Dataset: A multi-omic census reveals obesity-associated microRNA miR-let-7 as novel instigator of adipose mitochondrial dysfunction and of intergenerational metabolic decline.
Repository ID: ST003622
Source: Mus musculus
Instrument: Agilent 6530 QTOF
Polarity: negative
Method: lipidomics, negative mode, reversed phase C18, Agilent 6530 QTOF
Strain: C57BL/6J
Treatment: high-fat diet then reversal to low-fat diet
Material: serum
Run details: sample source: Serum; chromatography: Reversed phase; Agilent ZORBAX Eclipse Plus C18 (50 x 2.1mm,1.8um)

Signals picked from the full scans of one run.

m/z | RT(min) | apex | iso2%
788.587 | 4.94 | 5.5e3 | -
923.576 | 4.94 | 3.5e3 | -
840.575 | 4.95 | 4.9e4 | 16
758.577 | 4.95 | 3.5e4 | 17
698.556 | 4.95 | 3.3e4 | 13
812.549 | 4.95 | 6.5e3 | -
863.564 | 4.96 | 1.1e4 | -
912.572 | 4.97 | 1.7e4 | -
911.564 | 4.97 | 1.2e4 | -
864.574 | 4.99 | 5.4e4 | 16
946.577 | 5.01 | 7.1e3 | 27
223.019 | 5.02 | 3.8e4 | -
828.574 | 5.02 | 3.8e3 | -
239.096 | 5.04 | 3.7e3 | -
1454.872 | 5.07 | 7.5e3 | 42
409.309 | 5.07 | 3.7e3 | -
980.578 | 5.08 | 6.4e3 | 24
913.580 | 5.11 | 1.6e4 | 22
974.563 | 5.11 | 4.3e3 | 21
898.578 | 5.11 | 3.5e4 | 19
738.507 | 5.11 | 6.8e3 | -
760.491 | 5.11 | 3.4e3 | -
792.540 | 5.12 | 5.2e3 | 42
1574.135 | 5.13 | 1.2e4 | 52
846.585 | 5.13 | 1.0e4 | -
802.558 | 5.13 | 7.2e3 | -
871.557 | 5.13 | 5.2e3 | -
876.595 | 5.13 | 4.4e3 | 29
816.576 | 5.14 | 8.2e5 | 14
742.538 | 5.14 | 1.3e4 | 15
786.507 | 5.14 | 9.3e3 | -
810.509 | 5.15 | 4.2e3 | -
847.588 | 5.16 | 5.0e3 | 16
775.548 | 5.16 | 4.3e3 | 21
870.553 | 5.16 | 9.5e3 | -
918.549 | 5.17 | 3.6e3 | -
234.975 | 5.18 | 4.7e3 | -
864.575 | 5.19 | 3.4e5 | -
946.578 | 5.19 | 1.0e4 | -
1622.136 | 5.19 | 7.4e3 | 54
